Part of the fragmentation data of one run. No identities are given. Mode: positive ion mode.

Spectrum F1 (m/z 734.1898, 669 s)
  ProductMz abundance %
=======================
    731.170          82
    687.145          76
    679.468          71
    651.434          69
    563.383          69
    505.338          78
    482.322          75
    453.300          85
    447.299          85
    438.295          71
    424.278          69
    419.267          68
    175.139          78
    117.098         100

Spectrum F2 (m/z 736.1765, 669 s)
  ProductMz abundance %
=======================
    736.177         100
    679.467           7
    511.339           6
    505.338           5
    482.320           7
    467.314           7
    453.299           8
    447.298           7
    438.293           6
    424.279           7
    419.267           5
    409.272           6
    395.256           6
    117.098           6

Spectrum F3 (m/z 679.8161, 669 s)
  ProductMz abundance %
=======================
    621.425          78
    563.381          79
    525.357          37
    505.340          95
    496.337          50
    467.316          68
    447.298         100
    438.293          70
    409.273          69
    389.256          82
    380.252          44
    233.181          36
    175.139          57
    117.098          71

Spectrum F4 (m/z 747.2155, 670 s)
  ProductMz abundance %
=======================
    737.510          83
    621.424          82
    563.380          70
    533.354          72
    505.338          85
    504.333          95
    475.313          95
    447.297          80
    446.293          95
    438.293          83
    417.271          73
    409.272          74
    175.139          79
    117.098         100

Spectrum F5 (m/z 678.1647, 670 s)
  ProductMz abundance %
=======================
    675.210          48
    674.956         100
    674.704          90
    621.423          48
    563.382          60
    505.342          66
    496.335          51
    467.315          61
    447.298          92
    438.293          83
    409.272          62
    389.256          65
    175.140          50
    117.098          60

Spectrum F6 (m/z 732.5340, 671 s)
  ProductMz abundance %
=======================
    679.463          71
    511.337          69
    505.336          67
    496.334          64
    482.317         100
    467.311          66
    453.296          80
    447.295          65
    438.291          70
    424.276          77
    419.264          70
    409.271          66
    175.139          69
    117.098          91

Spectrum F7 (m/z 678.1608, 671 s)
  ProductMz abundance %
=======================
    675.204          64
    674.951          98
    674.701         100
    621.419          48
    563.377          52
    505.339          57
    496.333          52
    467.312          58
    447.296          73
    438.292          59
    409.271          51
    389.254          65
    380.249          42
    117.097          67

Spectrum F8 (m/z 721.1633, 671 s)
  ProductMz abundance %
=======================
    721.164         100
    702.151           8
    701.817          12
    701.480          11
    679.461           5
    489.326           5
    467.313           5
    460.303           4
    447.295           6
    438.292           6
    431.283           5
    409.271           6
    402.265           5
    117.097           5

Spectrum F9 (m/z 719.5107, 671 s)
  ProductMz abundance %
=======================
    717.490          21
    717.159          43
    716.827          67
    716.491         100
    716.158          72
    701.816          28
    701.480          29
    679.463          22
    665.449          20
    621.419          23
    489.327          19
    447.297          22
    175.138          24
    117.097          25

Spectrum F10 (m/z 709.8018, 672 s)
  ProductMz abundance %
=======================
    708.221           7
    707.972           9
    707.725          14
    707.485          18
    707.156          34
    706.822          72
    706.487          92
    706.153          59
    688.476           6
    688.143          15
    687.809          38
    687.473          77
    687.139         100
    686.805         100

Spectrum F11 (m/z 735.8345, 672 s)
  ProductMz abundance %
=======================
    735.835         100
    679.460           4
    511.337           4
    505.333           3
    482.314           5
    467.309           4
    453.294           4
    447.292           4
    438.290           4
    424.273           4
    409.268           4
    395.253           4
    175.137           3
    117.097           4

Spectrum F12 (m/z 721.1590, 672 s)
  ProductMz abundance %
=======================
    721.159         100
    701.812           6
    701.477           6
    621.417           5
    518.345           5
    505.336           4
    489.322           5
    467.310           6
    460.300           5
    438.288           5
    431.281           6
    409.268           5
    402.262           4
    117.097           5

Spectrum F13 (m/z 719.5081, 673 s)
  ProductMz abundance %
=======================
    716.822          66
    716.486         100
    716.153          64
    679.459          37
    621.419          37
    505.335          36
    489.322          33
    460.301          42
    447.293          39
    438.290          35
    433.276          34
    431.282          34
    175.137          36
    117.097          56

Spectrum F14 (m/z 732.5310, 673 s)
  ProductMz abundance %
=======================
    679.457          75
    621.417          78
    511.335          80
    505.334          75
    482.316         100
    467.309          81
    453.294          77
    447.293          90
    438.288          82
    424.273          87
    419.262          77
    395.254          74
    175.137          75
    117.097          96

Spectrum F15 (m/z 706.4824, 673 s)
  ProductMz abundance %
=======================
    706.483         100
    702.815           9
    687.805          12
    687.470          28
    687.137          47
    686.802          50
    679.459           9
    621.416           8
    496.332           8
    467.310           9
    447.294          10
    438.289           9
    409.269          10
    389.253           7

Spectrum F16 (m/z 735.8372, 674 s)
  ProductMz abundance %
=======================
    735.837         100
    709.470           4
    679.461           4
    511.338           3
    505.335           3
    482.316           4
    467.311           4
    453.295           4
    447.294           4
    438.291           4
    424.274           4
    419.262           3
    409.269           4
    117.097           4

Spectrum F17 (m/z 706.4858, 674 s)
  ProductMz abundance %
=======================
    706.486         100
    687.474          17
    687.139          32
    686.805          33
    679.459           9
    621.417           9
    563.377           7
    505.335           7
    496.332           7
    467.310           8
    447.295           9
    438.289           9
    409.268           9
    380.250           7

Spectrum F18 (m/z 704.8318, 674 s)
  ProductMz abundance %
=======================
    702.816          11
    702.483          33
    702.149          65
    701.814         100
    701.480          68
    687.471          10
    687.140          19
    686.804          22
    679.459          10
    621.418          10
    563.376           8
    505.334           9
    447.295          10
    389.253           9

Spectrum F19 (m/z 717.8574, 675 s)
  ProductMz abundance %
=======================
    679.461          80
    621.419          69
    505.336          66
    489.324          65
    467.310          69
    460.304         100
    447.295          74
    438.290          74
    433.280          69
    431.282          80
    409.270          72
    402.261          75
    175.138          65
    117.097          80

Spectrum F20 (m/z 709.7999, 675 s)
  ProductMz abundance %
=======================
    707.971           3
    707.824           5
    707.720           4
    707.486          17
    707.155          37
    706.820          78
    706.732           3
    706.486         100
    706.151          54
    688.139           3
    687.807           9
    687.473          17
    687.138          25
    686.805          20

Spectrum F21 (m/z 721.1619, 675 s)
  ProductMz abundance %
=======================
    721.163         100
    679.461           4
    621.421           4
    518.345           4
    505.336           4
    489.325           5
    467.312           5
    460.304           5
    447.295           4
    438.290           4
    433.280           4
    431.282           4
    409.270           4
    117.097           4

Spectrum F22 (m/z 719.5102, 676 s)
  ProductMz abundance %
=======================
    679.463          77
    665.444          76
    621.421          82
    563.378          74
    505.337          79
    489.325          78
    460.303          87
    447.295         100
    438.291          86
    431.283          83
    409.271          83
    389.253          81
    175.138          89
    117.098          94

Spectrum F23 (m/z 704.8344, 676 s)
  ProductMz abundance %
=======================
    702.484          35
    702.149          60
    701.816         100
    701.479          64
    687.139          23
    686.805          28
    679.461          24
    621.419          21
    563.378          20
    505.336          21
    467.311          19
    447.296          24
    438.292          25
    409.271          20

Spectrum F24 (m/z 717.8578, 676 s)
  ProductMz abundance %
=======================
    679.460          85
    563.378          76
    505.336          69
    496.332          89
    491.321          71
    489.323          83
    467.312          78
    460.305          76
    447.294          83
    438.291          82
    431.282         100
    409.269          89
    402.263          72
    117.097          81

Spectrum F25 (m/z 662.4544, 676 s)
  ProductMz abundance %
=======================
    660.445          67
    660.199          75
    659.942          59
    659.691          72
    659.448         100
    659.204          68
    658.954          59
    563.371          52
    505.330          46
    496.329          59
    467.308          60
    438.291          63
    431.280          50
    133.091          54

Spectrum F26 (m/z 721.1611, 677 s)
  ProductMz abundance %
=======================
    721.163         100
    679.462           4
    518.345           4
    505.336           4
    489.324           4
    467.312           4
    460.304           5
    447.294           4
    438.290           4
    433.280           4
    431.283           4
    409.270           4
    402.262           4
    117.097           4

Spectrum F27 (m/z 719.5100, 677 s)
  ProductMz abundance %
=======================
    679.461          77
    665.445          75
    621.418          83
    505.336          82
    489.324          82
    467.312          77
    460.305          90
    447.294          77
    438.291          73
    433.279          75
    431.283          81
    409.270          73
    389.254          75
    117.097         100

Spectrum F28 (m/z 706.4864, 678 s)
  ProductMz abundance %
=======================
    706.487         100
    687.138           5
    686.805           5
    679.460           7
    621.420           7
    563.377           5
    525.354           6
    505.336           7
    496.332           7
    467.310           8
    447.295           8
    438.290           9
    409.270           7
    389.254           6

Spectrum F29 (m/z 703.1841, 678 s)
  ProductMz abundance %
=======================
    701.480         100
    679.462          63
    621.419          60
    563.378          53
    525.353          43
    505.335          56
    496.331          59
    467.311          80
    447.295          76
    438.291          75
    409.270          63
    389.254          50
    380.249          48
    117.097          40

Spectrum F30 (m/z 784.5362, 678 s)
  ProductMz abundance %
=======================
    784.536         100
    737.504           4
    621.419           4
    555.368           4
    526.342           3
    505.338           3
    497.322           4
    468.304           4
    467.312           4
    447.295           4
    409.270           3
    175.139           5
    157.128           5
    117.097           6

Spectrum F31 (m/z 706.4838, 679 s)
  ProductMz abundance %
=======================
    706.484         100
    679.458           7
    621.417           7
    563.376           6
    525.350           5
    505.334           7
    496.330           6
    467.310           7
    447.294           8
    438.288           8
    409.268           7
    389.252           5
    380.248           5
    117.097           5

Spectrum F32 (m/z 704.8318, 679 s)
  ProductMz abundance %
=======================
    701.812          72
    679.459          92
    621.418          83
    563.375          82
    525.352          62
    505.334          79
    496.331          69
    467.309          85
    447.294         100
    438.289          79
    409.268          78
    389.253          64
    380.247          59
    117.097          65

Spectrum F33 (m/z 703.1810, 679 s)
  ProductMz abundance %
=======================
    701.479          67
    679.459          83
    621.418          81
    563.376          69
    525.352          63
    505.335          72
    496.330          71
    467.311          82
    447.293          89
    438.289         100
    409.269          84
    389.252          65
    380.248          58
    117.097          51

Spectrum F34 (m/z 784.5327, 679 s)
  ProductMz abundance %
=======================
    784.534         100
    737.500           3
    679.459           3
    555.363           3
    526.342           4
    505.336           4
    497.322           4
    496.328           3
    468.301           4
    467.310           4
    439.280           5
    410.260           4
    175.138           3
    117.097           5

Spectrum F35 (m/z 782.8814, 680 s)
  ProductMz abundance %
=======================
    737.499          58
    679.456          52
    526.343          61
    505.333          54
    497.321          48
    468.303          66
    467.311          50
    447.292          49
    438.289          46
    389.252          42
    233.178          42
    175.137          63
    157.128          44
    117.097         100

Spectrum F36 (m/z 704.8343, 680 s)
  ProductMz abundance %
=======================
    679.461          92
    621.419          87
    563.378          79
    525.352          59
    505.336          89
    496.332          75
    467.311          90
    447.295         100
    438.290          96
    409.269          76
    389.254          69
    380.248          47
    175.138          57
    117.097          64

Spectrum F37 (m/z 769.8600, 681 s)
  ProductMz abundance %
=======================
    769.860         100
    737.502           4
    721.161           4
    679.461           3
    621.419           3
    505.333           4
    504.329           4
    496.331           4
    475.307           4
    467.312           4
    446.288           4
    438.290           3
    417.264           4
    117.097           5

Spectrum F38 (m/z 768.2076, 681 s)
  ProductMz abundance %
=======================
    765.521          66
    765.190          86
    764.853          72
    721.161          75
    679.461          65
    563.377          59
    505.335          75
    504.329          64
    475.307          67
    447.295          75
    446.288          67
    438.290          66
    175.138          80
    117.097         100

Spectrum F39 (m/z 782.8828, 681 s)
  ProductMz abundance %
=======================
    779.528          56
    737.504          58
    679.461          67
    621.417          58
    505.334          58
    497.322          87
    468.303          57
    438.287          57
    410.263          65
    389.254          57
    175.138          75
    157.127          67
    117.097         100
     99.087          70

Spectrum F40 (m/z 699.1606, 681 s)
  ProductMz abundance %
=======================
    679.462          77
    621.419          83
    563.377          86
    505.337          90
    496.332          60
    467.311          74
    447.295         100
    438.290          71
    409.270          64
    389.253          81
    380.250          48
    233.180          44
    175.138          69
    117.097          84

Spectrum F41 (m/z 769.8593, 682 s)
  ProductMz abundance %
=======================
    769.860         100
    737.500           3
    679.461           3
    621.416           4
    505.336           4
    504.329           4
    496.331           4
    475.307           4
    467.310           4
    447.294           4
    446.286           3
    438.291           4
    388.246           3
    117.097           4

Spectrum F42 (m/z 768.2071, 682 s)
  ProductMz abundance %
=======================
    753.497          74
    737.500          72
    621.416          73
    563.377          80
    505.336          77
    504.329          91
    496.331          73
    475.309          84
    447.293          74
    446.288          71
    438.289          84
    175.138          90
    157.127          78
    117.097         100

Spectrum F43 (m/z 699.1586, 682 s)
  ProductMz abundance %
=======================
    679.461          86
    621.418          74
    563.377          87
    525.353          50
    505.335         100
    496.332          74
    467.312          70
    447.294          98
    438.289          87
    409.269          60
    389.253          78
    380.249          54
    175.138          72
    117.097          80

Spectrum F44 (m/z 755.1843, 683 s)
  ProductMz abundance %
=======================
    755.185         100
    706.821           7
    706.485           9
    706.150           7
    621.421           5
    511.337           4
    505.336           4
    482.315           6
    467.311           5
    453.295           6
    447.294           4
    424.273           5
    175.139           5
    117.097           5

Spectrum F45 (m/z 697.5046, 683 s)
  ProductMz abundance %
=======================
    679.458          52
    621.419          57
    563.377          66
    525.353          52
    505.335          86
    496.332          78
    467.310          87
    447.294          83
    438.291         100
    409.267          83
    389.253          67
    233.178          49
    175.139          71
    117.097          85

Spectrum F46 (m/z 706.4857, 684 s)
  ProductMz abundance %
=======================
    706.486         100
    679.460           6
    621.419           6
    563.377           5
    525.352           4
    505.336           5
    496.332           5
    467.311           6
    447.294           6
    438.290           6
    409.270           5
    389.253           5
    380.249           4
    117.097           4

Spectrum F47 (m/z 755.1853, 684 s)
  ProductMz abundance %
=======================
    755.184         100
    706.819           5
    706.487           7
    706.149           5
    679.460           4
    540.358           4
    511.335           5
    482.316           5
    467.313           5
    453.293           5
    447.294           4
    424.276           4
    409.270           4
    117.097           6

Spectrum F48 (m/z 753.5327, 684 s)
  ProductMz abundance %
=======================
    750.850          52
    750.514         100
    750.178          44
    737.502          41
    706.819          51
    706.483          73
    706.152          71
    621.418          41
    482.315          45
    467.310          42
    453.295          55
    447.295          44
    175.138          51
    117.097          57

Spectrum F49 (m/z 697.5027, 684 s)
  ProductMz abundance %
=======================
    679.461          71
    563.377          66
    525.351          59
    505.336          96
    496.332          78
    467.309          90
    447.295          98
    438.290         100
    409.268          82
    389.253          66
    380.250          66
    233.179          54
    175.137          86
    117.097          92

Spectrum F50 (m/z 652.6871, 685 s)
  ProductMz abundance %
=======================
    652.688         100
    583.396           4
    554.377           4
    525.347           4
    496.328           5
    489.318           5
    467.308           6
    460.302           4
    447.293           4
    438.290           6
    411.252           4
    393.211           4
    175.137           4
    157.129           4

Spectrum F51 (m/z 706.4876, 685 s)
  ProductMz abundance %
=======================
    706.488         100
    679.462           6
    621.420           5
    563.378           5
    525.353           4
    505.337           5
    496.332           6
    467.813           3
    467.312           6
    447.296           6
    438.291           6
    409.270           6
    389.254           5
    380.250           4

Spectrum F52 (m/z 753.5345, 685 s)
  ProductMz abundance %
=======================
    750.513          89
    737.505          68
    706.823          69
    706.489         100
    706.155          94
    679.466          67
    540.360          63
    511.338          73
    467.314          66
    453.298          80
    438.293          68
    424.275          76
    175.138          70
    117.097          89

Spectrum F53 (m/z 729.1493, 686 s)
  ProductMz abundance %
=======================
    727.478           5
    726.836           8
    726.504          17
    726.170          35
    725.835          45
    725.500          32
    725.166           3
    707.821           5
    707.490          16
    707.154          36
    706.822          69
    706.489         100
    706.154          92
    117.098           3

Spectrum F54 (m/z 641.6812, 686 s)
  ProductMz abundance %
=======================
    641.681         100
    639.397           4
    583.401           3
    525.348           3
    505.332           4
    504.336           3
    496.336           4
    476.296           4
    453.296           3
    417.260           3
    409.272           6
    402.266           4
    389.251           4
    117.097           5

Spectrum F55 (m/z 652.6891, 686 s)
  ProductMz abundance %
=======================
    652.690         100
    585.382           4
    554.879           5
    498.310           4
    496.330           5
    467.813           4
    467.309           5
    460.301           5
    447.293           5
    438.288           6
    431.280           4
    409.270           6
    389.251           5
    117.097           5

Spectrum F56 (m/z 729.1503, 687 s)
  ProductMz abundance %
=======================
    727.480           4
    726.833           9
    726.504          18
    726.168          43
    725.835          54
    725.500          41
    711.228           3
    707.824           4
    707.493          12
    707.156          33
    706.822          61
    706.488         100
    706.155          86
    117.097           4

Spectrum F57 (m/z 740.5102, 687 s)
  ProductMz abundance %
=======================
    740.511         100
    737.500           5
    721.828           5
    721.499          10
    721.161          15
    720.829          13
    679.462           5
    518.346           5
    496.333           5
    467.308           6
    460.305           5
    431.281           5
    409.272           6
    117.098           7

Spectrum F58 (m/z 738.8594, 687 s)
  ProductMz abundance %
=======================
    736.839          13
    736.508          37
    736.170          60
    735.839         100
    735.504          63
    721.500          14
    721.161          29
    720.824          22
    505.338          12
    460.302          12
    438.290          14
    389.254          13
    175.137          14
    117.098          17

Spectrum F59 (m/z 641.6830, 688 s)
  ProductMz abundance %
=======================
    641.683         100
    639.391           3
    621.418           3
    563.368           3
    525.358           4
    496.838           4
    496.329           5
    467.312           6
    460.298           4
    447.289           4
    438.291           4
    380.247           3
    360.218           4
    313.200           3

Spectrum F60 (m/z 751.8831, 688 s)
  ProductMz abundance %
=======================
    737.503          81
    706.487          77
    679.459          71
    540.361          70
    511.337          93
    496.332          88
    482.317          89
    467.312          79
    453.296         100
    447.294          78
    438.289          68
    424.276          97
    409.270          83
    117.097          87

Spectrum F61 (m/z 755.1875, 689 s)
  ProductMz abundance %
=======================
    755.188         100
    737.506           4
    706.490           4
    679.464           3
    540.360           4
    482.318           4
    467.312           3
    453.298           4
    447.298           3
    438.292           4
    424.278           4
    409.272           3
    395.257           3
    117.098           4

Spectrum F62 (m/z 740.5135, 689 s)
  ProductMz abundance %
=======================
    740.513         100
    737.507           6
    721.165           7
    720.830           6
    518.345           5
    496.333           4
    489.327           4
    467.313           5
    460.306           5
    438.292           5
    431.285           6
    409.272           5
    175.139           4
    117.097           6

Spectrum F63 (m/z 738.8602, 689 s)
  ProductMz abundance %
=======================
    736.504          42
    736.174          77
    735.842         100
    735.506          71
    720.827          40
    505.338          39
    489.326          44
    460.305          51
    447.298          47
    438.292          47
    431.285          39
    389.255          37
    175.140          38
    117.098          54

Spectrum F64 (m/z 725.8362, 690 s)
  ProductMz abundance %
=======================
    725.837         100
    722.496           8
    722.171          10
    707.158          14
    706.824          32
    706.490          62
    706.155          54
    679.463           7
    525.356           7
    496.335           7
    467.313          10
    447.297           8
    438.292           9
    409.270           7

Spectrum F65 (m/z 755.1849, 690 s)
  ProductMz abundance %
=======================
    755.186         100
    737.504           3
    679.458           3
    511.338           3
    496.334           3
    482.318           4
    467.310           4
    453.296           4
    447.295           3
    438.291           3
    424.275           4
    419.263           3
    395.255           3
    117.097           4

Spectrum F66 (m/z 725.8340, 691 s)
  ProductMz abundance %
=======================
    725.834         100
    707.157          10
    706.824          20
    706.488          39
    706.152          34
    679.463           8
    621.419           6
    505.336           6
    496.332           7
    467.311           9
    447.295           7
    438.291           8
    409.269           8
    117.097           6

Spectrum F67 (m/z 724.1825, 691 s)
  ProductMz abundance %
=======================
    722.491           8
    722.166          13
    721.831          29
    721.498          65
    721.163         100
    720.827          62
    706.823          13
    706.489          23
    706.153          23
    679.461           8
    467.312           8
    447.295           8
    438.293           9
    409.272           8

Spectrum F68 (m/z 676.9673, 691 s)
  ProductMz abundance %
=======================
    675.454          75
    675.203          58
    674.954         100
    674.707          61
    674.448          94
    621.413          46
    593.398          50
    519.835          47
    497.324          51
    482.313          45
    447.295          63
    446.291          45
    175.138          50
    117.098          54

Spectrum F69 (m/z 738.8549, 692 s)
  ProductMz abundance %
=======================
    723.486          73
    679.457          77
    665.446          76
    518.344          74
    505.334          72
    496.330          79
    489.322          89
    467.309          78
    460.302          81
    447.293         100
    438.288          78
    431.282          93
    175.137          72
    117.097          97

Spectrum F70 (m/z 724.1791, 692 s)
  ProductMz abundance %
=======================
    721.829          33
    721.495          73
    721.160         100
    720.825          63
    706.817          15
    706.485          27
    706.148          25
    679.457          15
    505.335          14
    496.331          14
    467.310          18
    447.294          16
    438.288          14
    409.271          14

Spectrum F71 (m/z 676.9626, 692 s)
  ProductMz abundance %
=======================
    675.453          74
    674.952          76
    674.695         100
    674.447          63
    563.367          53
    525.348          53
    504.324          60
    467.310          57
    453.290          59
    447.291          62
    438.287          52
    175.137          65
    133.091          66
    117.097          66

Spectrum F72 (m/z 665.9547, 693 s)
  ProductMz abundance %
=======================
    665.955          71
    664.200          35
    663.940          74
    663.690         100
    663.444          92
    533.350          28
    511.335          28
    504.328          34
    496.330          28
    475.309          24
    447.296          27
    438.286          25
    226.952          44
    117.097          37

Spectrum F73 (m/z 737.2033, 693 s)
  ProductMz abundance %
=======================
    723.485          81
    679.458          72
    665.445          65
    505.337          70
    496.332          71
    489.323          82
    467.310          86
    460.302         100
    447.295          73
    438.289          91
    431.281          85
    409.269          71
    402.260          68
    117.097          76

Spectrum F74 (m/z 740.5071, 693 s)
  ProductMz abundance %
=======================
    740.507         100
    737.500           5
    518.344           4
    496.330           4
    489.323           4
    467.310           5
    460.302           5
    447.293           3
    438.288           4
    433.279           4
    431.281           5
    409.268           4
    402.261           4
    117.097           4

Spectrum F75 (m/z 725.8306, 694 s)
  ProductMz abundance %
=======================
    725.831         100
    706.819           5
    706.484           9
    706.149           8
    679.458           6
    621.416           5
    563.377           5
    525.352           6
    505.334           5
    496.331           7
    467.309           9
    447.294           7
    438.289           7
    409.269           7

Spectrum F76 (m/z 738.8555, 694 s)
  ProductMz abundance %
=======================
    723.485          75
    679.459          68
    665.443          66
    563.375          66
    518.344          81
    489.322          89
    467.309          91
    460.303         100
    447.293          83
    438.289          92
    431.281          85
    402.261          74
    175.137          69
    117.097          91

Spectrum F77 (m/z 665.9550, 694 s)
  ProductMz abundance %
=======================
    665.954         100
    664.184          40
    663.939          83
    663.689          99
    663.440          86
    554.374          42
    533.345          52
    505.332          45
    447.296          37
    438.288          56
    402.263          37
    226.954          64
    175.136          44
    117.097          56

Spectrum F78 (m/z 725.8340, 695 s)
  ProductMz abundance %
=======================
    725.834         100
    706.486           5
    679.461           7
    621.420           6
    563.378           5
    525.353           6
    505.336           6
    496.333           7
    467.311           8
    447.295           7
    438.291           8
    409.270           7
    389.253           5
    380.249           5

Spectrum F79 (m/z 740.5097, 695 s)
  ProductMz abundance %
=======================
    740.510         100
    737.503           4
    679.460           3
    518.345           3
    496.332           3
    489.324           4
    467.312           4
    460.302           4
    447.294           4
    438.290           4
    431.283           4
    409.271           3
    402.261           3
    117.097           4

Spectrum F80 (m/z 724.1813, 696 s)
  ProductMz abundance %
=======================
    721.496          64
    721.163         100
    720.827          75
    679.459          89
    621.418          76
    563.377          70
    505.335          78
    496.331          81
    467.312          91
    447.294          87
    438.290          98
    409.269          85
    389.253          70
    117.097          66

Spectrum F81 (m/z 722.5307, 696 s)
  ProductMz abundance %
=======================
    720.826          54
    679.462          71
    621.419          60
    563.377          55
    525.353          61
    505.336          58
    496.331          77
    467.312          88
    447.295          73
    438.291         100
    409.270          75
    389.253          56
    380.249          50
    117.097          46

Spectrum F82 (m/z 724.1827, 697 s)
  ProductMz abundance %
=======================
    721.161          59
    679.461          91
    621.420          89
    563.377          81
    525.352          73
    505.336          77
    496.332          88
    467.312         100
    447.294          90
    438.290         100
    409.270          89
    389.254          65
    175.138          62
    117.097          63

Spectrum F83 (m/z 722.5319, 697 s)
  ProductMz abundance %
=======================
    679.461          69
    621.420          62
    563.378          56
    554.375          50
    525.353          57
    505.336          67
    496.332          87
    467.813          48
    467.311          95
    447.295          75
    438.292         100
    409.270          79
    389.254          65
    380.250          56

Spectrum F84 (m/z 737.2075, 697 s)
  ProductMz abundance %
=======================
    723.488          80
    679.459          71
    518.343          72
    505.338          68
    489.324          82
    467.310          84
    460.304         100
    447.294          73
    438.292         100
    431.282          96
    409.270          75
    402.262          74
    389.253          69
    175.139          72

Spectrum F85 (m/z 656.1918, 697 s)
  ProductMz abundance %
=======================
    656.191         100
    652.943           5
    652.685           7
    555.367           3
    554.373           4
    519.333           4
    518.344           4
    482.314           4
    446.290           4
    439.283           5
    431.280           3
    417.271           4
    133.091           4
    117.097           5

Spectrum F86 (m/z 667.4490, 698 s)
  ProductMz abundance %
=======================
    667.448         100
    570.371           5
    554.369           6
    525.352           7
    511.344           5
    496.335           6
    482.318           5
    467.313           7
    447.290           5
    446.289           5
    438.292           6
    409.268           4
    226.956           6
    117.097           7

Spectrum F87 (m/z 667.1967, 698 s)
  ProductMz abundance %
=======================
    667.197         100
    583.394           5
    554.373           5
    533.349           4
    525.354           6
    496.333           7
    467.308           5
    447.290           5
    438.290           7
    424.274           4
    409.268           5
    226.955           8
    175.137           4
    117.096           6

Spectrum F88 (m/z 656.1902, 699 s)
  ProductMz abundance %
=======================
    656.190         100
    569.375           3
    554.369           4
    511.340           3
    504.329           3
    496.330           4
    482.315           4
    453.295           4
    446.288           3
    439.280           3
    424.276           6
    409.266           3
    380.247           3
    133.092           4

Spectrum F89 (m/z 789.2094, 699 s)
  ProductMz abundance %
=======================
    789.207         100
    740.506           6
    740.173           4
    562.371           3
    533.350           3
    505.333           3
    475.308           4
    467.311           4
    446.286           3
    438.290           4
    417.267           3
    409.268           4
    117.097           3
     99.087           4

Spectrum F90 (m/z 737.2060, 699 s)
  ProductMz abundance %
=======================
    679.458          64
    525.352          67
    518.345          79
    496.331          69
    489.322          88
    467.310          86
    460.303         100
    447.295          78
    438.289          91
    433.279          73
    431.281          76
    409.268          76
    175.137          67
    117.097          87

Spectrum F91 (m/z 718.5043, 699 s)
  ProductMz abundance %
=======================
    679.460          80
    621.419          76
    563.378          77
    525.351          60
    505.335          89
    496.331          81
    467.310          81
    447.294         100
    438.290          96
    409.270          74
    389.253          69
    380.249          58
    175.138          65
    117.097          80

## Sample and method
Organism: Mus musculus
Mass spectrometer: impact
Infection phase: post
Treatment: Trypanosoma cruzi infection (CL+Luc)
Material: feces
Time: day 17 post-infection
Latitude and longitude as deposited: 32.84 N, 117.26 W
Extract: 50% methanol
Method: LC-MS C18 positive ESI, maXis Impact
Health: Chagas disease (infected)
